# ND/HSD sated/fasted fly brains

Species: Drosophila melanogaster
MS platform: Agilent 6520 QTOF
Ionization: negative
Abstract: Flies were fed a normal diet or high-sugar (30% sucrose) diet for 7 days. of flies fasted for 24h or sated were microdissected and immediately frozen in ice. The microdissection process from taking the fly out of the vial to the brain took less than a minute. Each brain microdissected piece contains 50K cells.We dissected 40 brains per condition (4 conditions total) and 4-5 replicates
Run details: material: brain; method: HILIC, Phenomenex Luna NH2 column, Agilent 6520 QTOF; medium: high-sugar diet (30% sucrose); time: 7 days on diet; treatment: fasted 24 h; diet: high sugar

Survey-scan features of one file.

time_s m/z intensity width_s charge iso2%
2186 259.923 6.9e2 22 - -
2187 214.912 6.8e2 6 - -
2187 212.074 6.3e2 62 - -
2188 358.881 6.4e2 16 - -
2189 193.054 1.2e3 53 - -
2190 287.911 7.1e2 16 - -
2191 171.137 1.1e3 32 - -
2191 129.095 6.6e2 6 - -
2192 212.912 6.3e2 13 - -
2194 138.941 9.1e2 17 - -
2194 356.994 8.2e2 28 - -
2194 214.912 7.0e2 12 - -
2194 227.202 6.5e2 31 - -
2195 1034.984 7.3e2 8 - -
2196 247.048 1.2e3 15 - -
2200 412.827 7.7e2 12 - -
2200 706.990 6.4e2 17 - -
2202 233.923 1.4e3 21 - -
2202 193.056 1.1e3 12 - -
2203 380.903 6.4e2 18 - -
2206 199.168 6.8e2 7 - -
2207 254.905 6.4e2 46 - -
2210 156.944 1.1e3 7 - -
2210 534.806 1.1e3 9 - -
2210 354.856 6.3e2 6 - -
2211 141.016 8.2e2 43 - -
2212 1042.043 7.8e2 27 - -
2213 233.925 1.1e3 8 - -
2213 174.056 7.4e2 10 - -
